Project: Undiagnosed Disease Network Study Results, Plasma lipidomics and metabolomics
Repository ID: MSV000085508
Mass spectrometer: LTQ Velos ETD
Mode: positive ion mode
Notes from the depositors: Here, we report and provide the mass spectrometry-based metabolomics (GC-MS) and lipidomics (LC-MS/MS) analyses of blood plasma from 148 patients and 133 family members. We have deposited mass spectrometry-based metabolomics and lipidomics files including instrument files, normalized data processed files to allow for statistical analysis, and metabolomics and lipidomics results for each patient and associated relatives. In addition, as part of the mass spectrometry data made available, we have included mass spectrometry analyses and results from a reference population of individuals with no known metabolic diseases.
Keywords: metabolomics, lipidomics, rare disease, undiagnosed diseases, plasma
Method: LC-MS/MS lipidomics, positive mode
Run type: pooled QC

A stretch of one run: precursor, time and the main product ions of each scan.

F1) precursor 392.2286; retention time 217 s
375.1693 (100), 374.3884 (54), 357.1450 (32), 99.0370 (32), 157.1027 (22), 113.0963 (20), 329.1925 (15), 123.1185 (14), 111.1059 (12), 127.0558 (12), 355.9977 (12), 341.2271 (11), 115.0522 (11), 373.3310 (11), 262.1029 (10), 149.0456 (10), 332.2723 (10), 337.1095 (9), 109.1389 (9), 317.1641 (8), 171.2085 (8), 165.1894 (7), 315.2388 (7), 334.2322 (6), 141.0573 (6), 159.0660 (6), 295.1797 (6), 185.2266 (6)

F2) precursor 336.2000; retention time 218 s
318.1506 (100), 319.1367 (40), 300.2725 (14), 290.1092 (13), 301.2166 (13), 113.0353 (11), 115.1317 (9), 101.0747 (9), 97.1044 (9), 276.1903 (8), 278.1723 (8), 131.0357 (7), 308.2485 (6), 99.0680 (6), 123.1215 (6), 204.1431 (6), 258.8094 (5), 248.1133 (5), 153.0394 (5), 273.1360 (5), 95.0497 (4), 243.0844 (4), 285.1320 (4), 111.1320 (4), 279.1295 (4), 277.3070 (4)

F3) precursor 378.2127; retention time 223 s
361.1102 (100), 360.2534 (67), 99.0321 (52), 115.1459 (41), 97.1216 (36), 141.1119 (33), 248.2537 (32), 101.0494 (32), 113.0721 (26), 318.2097 (24), 157.0562 (21), 343.2459 (21), 137.1771 (12), 139.0835 (11), 155.1347 (10), 142.0970 (10), 332.4071 (9), 169.1434 (8), 231.1264 (8), 327.1455 (8), 197.1628 (8), 370.1471 (8), 278.0937 (7), 190.1632 (7), 191.1222 (6), 290.2908 (6), 171.1448 (6), 165.2000 (6)

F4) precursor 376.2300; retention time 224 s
359.1265 (100), 157.0490 (53), 341.1544 (41), 99.0939 (31), 358.2237 (18), 113.0344 (11), 123.0978 (8), 111.1144 (6), 300.9784 (6), 169.0990 (5), 141.0870 (5), 246.1384 (5), 299.1527 (5), 316.1577 (4), 171.1102 (4), 115.1098 (4)

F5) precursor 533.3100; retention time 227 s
515.3533 (100), 524.7874 (86), 516.3281 (84), 473.3283 (43), 403.2113 (43), 445.1472 (25), 475.3018 (20), 498.3245 (20), 497.2165 (18), 514.6666 (15), 457.3466 (13), 433.2824 (13), 343.1553 (13), 489.2694 (13), 487.1376 (12), 345.2687 (10), 491.3187 (10), 318.2829 (10), 527.4800 (9), 347.1468 (8), 375.2914 (8), 471.3732 (8), 413.1770 (8), 360.1188 (8), 181.1322 (8), 456.3924 (7), 521.7768 (7), 123.0888 (7)

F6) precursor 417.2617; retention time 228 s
401.2332 (100), 383.2874 (31), 400.3921 (21), 341.2310 (15), 99.1037 (12), 157.0598 (9), 358.1940 (8), 123.1536 (8), 373.2838 (7), 113.1152 (7), 97.0703 (7), 288.0965 (7), 355.0823 (6), 169.1020 (6), 155.0875 (5), 139.0539 (4), 141.0552 (4)

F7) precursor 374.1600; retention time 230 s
374.1562 (100), 176.0820 (23), 177.0857 (3)

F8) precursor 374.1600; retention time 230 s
357.2701 (100), 176.1033 (20), 339.2498 (15), 297.1705 (13), 329.2892 (8), 355.3230 (5)

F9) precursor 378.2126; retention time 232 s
378.2178 (100), 360.1707 (73), 361.1642 (66), 99.0652 (64), 156.9563 (40), 97.0499 (33), 141.0787 (32), 115.1224 (29), 248.1715 (29), 111.0469 (29), 123.0812 (25), 113.0831 (19), 101.0942 (13), 95.0595 (12), 139.0295 (11), 318.3145 (11), 142.0626 (11), 342.2650 (10), 311.1230 (10), 231.0551 (9), 315.2574 (9), 343.1855 (9), 155.1643 (9), 363.2593 (8), 319.2455 (7), 209.2047 (7), 125.1046 (7), 197.0529 (7)

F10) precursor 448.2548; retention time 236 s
431.2289 (100), 318.2772 (44), 413.2804 (38), 169.1273 (32), 115.1240 (25), 157.1154 (19), 371.1656 (16), 109.0597 (14), 113.0717 (14), 123.1598 (13), 392.1552 (13), 429.7397 (13), 137.1015 (11), 397.2755 (11), 139.0800 (11), 141.1322 (11), 204.1909 (10), 385.2798 (10), 111.1381 (9), 101.0408 (9), 403.2068 (9), 187.1190 (9), 155.1325 (8), 373.2508 (7), 125.0732 (7), 381.2762 (7), 357.2961 (7), 243.2741 (6)

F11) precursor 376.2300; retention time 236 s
359.1700 (100), 157.0280 (47), 341.1440 (39), 99.0346 (35), 358.2809 (24), 113.1181 (10), 299.1374 (10), 169.1338 (9), 123.0097 (6), 111.1021 (6), 125.0665 (6), 115.0297 (6), 246.2017 (6), 313.2463 (6), 301.1604 (6), 101.0436 (5), 127.0564 (5), 331.2665 (5), 171.1072 (5), 141.1190 (4), 183.1281 (4)

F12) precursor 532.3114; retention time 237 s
474.8725 (100), 318.2403 (32), 288.9112 (22), 347.9230 (18), 304.9039 (16), 255.1203 (15), 97.0644 (14), 238.1044 (14), 492.8847 (14), 123.0425 (12), 99.0442 (12), 113.0605 (12), 305.3296 (10), 317.9115 (9), 378.2421 (8), 191.0751 (8), 150.0833 (8), 297.0411 (7), 183.1637 (7), 162.1623 (7)

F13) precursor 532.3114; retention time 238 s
515.3099 (100), 524.8040 (69), 516.2801 (57), 473.1749 (45), 403.2323 (33), 475.2577 (28), 498.3559 (28), 318.3141 (18), 497.3342 (17), 445.2401 (14), 457.3463 (13), 489.3188 (12), 417.2481 (11), 471.3739 (9), 289.1215 (8), 433.4408 (8), 459.3391 (8), 487.3520 (7), 345.1203 (7), 435.2045 (7), 419.2301 (7), 360.2909 (7), 238.1989 (7), 456.2906 (7), 363.3795 (6), 527.3688 (6), 413.1927 (6), 311.1827 (6)

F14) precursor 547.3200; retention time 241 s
529.2955 (100), 530.2456 (72), 417.2437 (52), 487.2188 (35), 512.2951 (33), 503.2978 (22), 501.4695 (17), 489.2733 (16), 459.2243 (15), 528.3655 (14), 511.4930 (14), 471.3416 (14), 343.2325 (12), 377.1983 (12), 359.2979 (11), 433.2489 (11), 449.1593 (10), 538.4571 (10), 470.3231 (10), 485.3244 (9), 447.2780 (9), 313.1527 (9), 415.3738 (9), 267.1267 (8), 123.0581 (8), 473.2971 (8), 403.1942 (7), 374.2127 (7)

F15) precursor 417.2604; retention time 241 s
401.1955 (100), 400.3774 (25), 383.1758 (24), 341.2330 (13), 99.1105 (11), 111.0687 (9), 157.1396 (8), 373.3142 (8), 358.2713 (8), 113.1201 (7), 355.2128 (7), 123.0963 (5), 153.1023 (5), 169.0511 (4)

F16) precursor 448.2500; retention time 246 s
431.1785 (100), 318.1104 (49), 430.3800 (44), 392.1049 (28), 169.0256 (26), 413.3178 (23), 115.1086 (18), 97.1039 (16), 99.0406 (16), 141.0315 (15), 371.1210 (14), 113.0873 (14), 123.1330 (14), 157.0435 (13), 204.1270 (11), 111.0495 (11), 403.1729 (11), 109.0564 (10), 165.0995 (8), 388.1382 (8), 381.2537 (8), 412.7086 (8), 397.3390 (8), 429.4808 (7), 373.1245 (7), 187.1179 (7), 125.1280 (7), 137.0231 (6)

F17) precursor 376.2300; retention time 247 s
359.1482 (100), 157.0068 (44), 341.1169 (36), 99.0003 (33), 376.2336 (29), 358.2439 (24), 96.9573 (12), 113.0577 (10), 169.1581 (10), 299.1660 (8), 111.0840 (8), 115.0966 (7), 123.1254 (6), 171.1393 (6), 331.0395 (5), 316.9767 (5), 125.1106 (5), 153.0510 (5), 316.1180 (4), 141.0900 (4), 313.2492 (4), 271.2212 (4)

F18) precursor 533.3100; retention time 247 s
524.8235 (100), 515.4154 (99), 516.2434 (78), 473.3607 (55), 475.2797 (31), 498.3159 (31), 403.2804 (29), 497.4687 (22), 489.1337 (20), 445.2594 (17), 435.1466 (17), 487.3293 (15), 457.3643 (14), 343.2592 (14), 521.8417 (13), 419.2690 (13), 329.2355 (12), 471.3671 (12), 417.3572 (11), 347.3315 (11), 360.1988 (11), 349.4282 (11), 289.1751 (10), 458.3503 (10), 291.1971 (10), 401.2383 (10), 271.0930 (10), 318.2386 (9)

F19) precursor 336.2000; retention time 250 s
318.2189 (100), 319.1756 (46), 222.1743 (24), 300.2291 (15), 115.1255 (12), 276.1880 (10), 308.2619 (9), 123.1347 (9), 99.1321 (8), 131.0742 (7), 249.2249 (7), 278.2014 (7), 277.2047 (7), 248.2682 (7), 301.2333 (6), 285.2003 (6), 111.1224 (6), 95.1170 (5), 185.1582 (5), 113.0220 (5), 157.0584 (4), 258.2562 (4), 259.2256 (4), 262.2979 (4)

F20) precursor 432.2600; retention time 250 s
415.2436 (100), 414.4237 (14), 397.2659 (10), 432.2617 (10), 396.2483 (6), 99.1354 (5), 113.1255 (5), 157.1216 (5), 381.2767 (4), 302.2447 (4)

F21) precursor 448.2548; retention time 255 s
431.2212 (100), 392.1466 (44), 413.0787 (36), 430.3561 (32), 318.2198 (30), 169.1502 (20), 391.2897 (15), 115.0734 (14), 123.1084 (14), 141.0949 (13), 97.1109 (12), 99.1274 (12), 157.1519 (11), 109.0783 (10), 187.1026 (9), 371.1767 (9), 113.0681 (8), 397.3146 (8), 101.1196 (8), 385.3645 (8), 301.2210 (7), 429.3370 (7), 388.3951 (7), 403.4563 (7), 381.2044 (6), 111.1267 (6), 204.1671 (6), 153.1593 (5)

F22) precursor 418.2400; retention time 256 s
401.1946 (100), 400.3768 (32), 383.1691 (27), 341.2291 (18), 157.0649 (13), 99.0773 (11), 123.1123 (8), 113.0575 (8), 373.3286 (7), 358.1683 (7), 97.1166 (7), 169.1461 (5), 367.2790 (5), 111.1167 (5), 141.1518 (5), 125.1115 (5), 355.2092 (4), 139.0177 (4)

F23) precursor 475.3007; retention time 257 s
459.3029 (100), 441.3306 (20), 458.3918 (18), 346.2148 (16), 123.1080 (9), 113.0736 (9), 399.2366 (8), 157.0742 (8), 425.3634 (7), 215.0977 (5), 416.3895 (5), 401.1176 (5), 111.0597 (4), 181.1781 (4), 99.0996 (4), 413.2853 (4), 457.3741 (4)

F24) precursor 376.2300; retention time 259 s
359.1412 (100), 157.0412 (59), 99.1350 (45), 341.1318 (42), 358.2170 (32), 113.1093 (11), 169.1186 (8), 313.1862 (8), 123.1486 (7), 141.1616 (7), 109.0509 (7), 299.2037 (6), 171.1135 (5), 115.0885 (5), 331.3014 (5), 111.1469 (5), 246.1841 (5), 101.1354 (5)

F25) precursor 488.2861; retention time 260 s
471.3626 (100), 472.3460 (70), 480.9169 (51), 454.3806 (18), 429.2928 (17), 359.3022 (14), 431.3409 (13), 453.4023 (11), 470.4088 (10), 401.3226 (10), 427.2426 (9), 444.3490 (9), 412.2823 (8), 443.3950 (8), 445.3760 (8), 283.1249 (8), 391.2245 (6), 307.2241 (6), 269.0601 (6), 261.0303 (6), 137.0734 (6), 317.0101 (6), 483.8201 (5), 341.3634 (5), 257.1985 (5), 411.3599 (5), 329.2633 (5), 375.2915 (5)

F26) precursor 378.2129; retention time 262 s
361.2394 (100), 99.0773 (95), 360.2516 (78), 157.0654 (61), 248.1747 (57), 101.0776 (50), 115.1383 (50), 113.0673 (43), 110.9845 (36), 123.0874 (34), 137.1140 (33), 343.1956 (25), 318.1996 (24), 159.1798 (19), 153.0133 (15), 85.0829 (14), 231.1913 (14), 109.0933 (13), 342.2780 (12), 125.1563 (12), 155.1321 (12), 191.1333 (12), 311.2358 (12), 315.1433 (12), 350.2702 (11), 332.2323 (10), 139.1328 (10), 333.1848 (10)

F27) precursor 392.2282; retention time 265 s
375.2452 (100), 374.3287 (80), 357.2034 (41), 157.0960 (28), 113.1503 (25), 99.0637 (24), 97.0992 (18), 123.1562 (15), 356.4031 (14), 115.0654 (13), 332.3104 (12), 329.2894 (11), 111.1277 (10), 125.1429 (9), 333.2742 (8), 171.1482 (7), 337.1583 (7), 127.1252 (7), 149.0994 (6), 341.2427 (6), 169.1241 (6), 262.1971 (6), 109.1245 (6), 346.4261 (6), 141.0979 (6), 330.3581 (6), 373.3432 (5), 185.1435 (5)

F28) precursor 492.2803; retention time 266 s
474.3764 (100), 475.3435 (92), 362.2877 (63), 457.3195 (52), 432.3198 (40), 157.0829 (31), 113.1309 (28), 456.4657 (25), 123.0494 (23), 141.1606 (16), 473.4365 (15), 111.1531 (15), 248.2305 (14), 115.1359 (12), 446.7001 (11), 415.1960 (11), 215.1653 (10), 399.3972 (10), 155.1320 (10), 429.3838 (9), 169.1326 (9), 171.1572 (9), 109.1416 (9), 125.0946 (9), 345.1833 (9), 137.1284 (8), 153.1466 (8), 213.2530 (8)

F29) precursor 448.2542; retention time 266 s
392.1125 (100), 431.2173 (83), 430.3757 (32), 391.0945 (31), 318.1706 (27), 413.1939 (27), 169.0639 (20), 115.1005 (12), 99.0577 (12), 157.1477 (11), 123.0671 (11), 113.0918 (10), 97.1195 (10), 109.1404 (9), 381.2954 (8), 371.1664 (8), 397.2310 (8), 141.0791 (8), 429.3579 (7), 127.0449 (7), 111.1235 (7), 204.1071 (7), 403.2848 (6), 186.9610 (6), 412.4305 (6), 385.2079 (6), 125.1239 (6), 388.0934 (6)

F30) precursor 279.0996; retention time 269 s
261.1780 (100), 243.2145 (19), 219.1432 (13), 233.1838 (9), 221.1723 (9), 237.2188 (8), 262.1871 (6), 123.1054 (6), 151.1764 (6), 201.2158 (5), 191.0626 (5), 205.2415 (5), 203.2561 (4), 251.2046 (4)
